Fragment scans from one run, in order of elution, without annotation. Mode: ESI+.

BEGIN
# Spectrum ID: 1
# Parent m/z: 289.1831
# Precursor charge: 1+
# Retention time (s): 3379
224.967 <57>
179.074 <48>
177.070 <31>
174.917 <71>
172.974 <63>
162.975 <100>
160.977 <33>
125.001 <64>
106.088 <46>
98.985 <59>
END

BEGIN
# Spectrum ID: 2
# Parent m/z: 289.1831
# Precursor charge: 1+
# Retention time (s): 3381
272.041 <22>
271.210 <100>
253.247 <41>
245.217 <32>
233.077 <30>
229.208 <44>
219.196 <26>
205.262 <39>
191.215 <29>
145.006 <20>
END

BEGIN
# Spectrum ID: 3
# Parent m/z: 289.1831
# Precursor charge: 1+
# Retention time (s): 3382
271.242 <100>
231.264 <32>
229.095 <16>
225.098 <24>
213.084 <16>
205.198 <26>
177.181 <15>
163.077 <12>
149.097 <22>
106.981 <13>
END

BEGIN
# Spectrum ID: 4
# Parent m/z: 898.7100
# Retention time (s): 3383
881.756 <91>
880.996 <100>
856.650 <27>
854.400 <17>
813.979 <38>
601.504 <57>
599.542 <23>
529.508 <22>
482.410 <20>
441.482 <31>
END

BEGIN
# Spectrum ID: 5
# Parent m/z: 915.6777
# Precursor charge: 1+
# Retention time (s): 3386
898.854 <12>
898.095 <9>
885.438 <10>
880.641 <8>
873.791 <8>
830.739 <9>
749.603 <9>
674.534 <17>
469.440 <100>
425.691 <8>
END

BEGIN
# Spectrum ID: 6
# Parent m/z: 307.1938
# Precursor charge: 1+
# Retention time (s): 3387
289.190 <17>
167.013 <58>
148.973 <100>
141.080 <18>
71.090 <13>
END

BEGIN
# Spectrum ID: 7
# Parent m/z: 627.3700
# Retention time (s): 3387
540.895 <18>
469.334 <19>
451.986 <13>
450.982 <100>
374.861 <8>
366.888 <20>
353.047 <24>
348.880 <8>
341.312 <11>
264.271 <11>
END

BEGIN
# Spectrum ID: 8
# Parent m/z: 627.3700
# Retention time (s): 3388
610.601 <25>
609.534 <61>
608.680 <19>
584.973 <21>
571.478 <29>
564.490 <22>
469.372 <34>
447.459 <21>
341.271 <100>
195.077 <60>
END

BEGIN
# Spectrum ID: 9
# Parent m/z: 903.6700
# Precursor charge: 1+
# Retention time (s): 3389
885.905 <46>
861.732 <16>
859.932 <31>
846.376 <25>
844.387 <21>
818.741 <18>
623.558 <23>
604.616 <100>
603.729 <27>
441.347 <19>
END

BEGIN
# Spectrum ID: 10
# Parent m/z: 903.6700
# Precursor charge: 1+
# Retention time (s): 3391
886.572 <37>
885.763 <27>
843.651 <35>
807.606 <23>
658.790 <19>
604.668 <81>
603.635 <100>
585.547 <17>
549.462 <16>
456.528 <27>
END

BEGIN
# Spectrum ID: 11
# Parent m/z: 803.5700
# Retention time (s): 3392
786.642 <48>
785.645 <25>
768.596 <13>
750.626 <9>
730.204 <18>
728.973 <9>
469.413 <12>
221.208 <17>
220.139 <60>
219.103 <100>
END

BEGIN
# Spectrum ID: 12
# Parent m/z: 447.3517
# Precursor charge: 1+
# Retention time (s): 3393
307.169 <100>
289.100 <46>
167.102 <5>
149.122 <8>
141.090 <60>
99.120 <13>
END

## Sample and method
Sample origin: Mus musculus
Mass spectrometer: LTQ Orbitrap Velos
Study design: Lipidomics of mouse dendritic cells infected with wild-type West Nile virus (NY strain), compared with mock-inoculated and untreated cells. Cells were sampled over a time course from 0 to 24 hours with two biological replicates per condition.
Preparation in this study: Lipid extraction from about 2x10^5 dendritic cells; LC-MS in positive ion mode on an LTQ Orbitrap Velos.
Treatment: West Nile virus wild type (WNV-NY)
Time: 8 h
Material: dendritic cells
Method: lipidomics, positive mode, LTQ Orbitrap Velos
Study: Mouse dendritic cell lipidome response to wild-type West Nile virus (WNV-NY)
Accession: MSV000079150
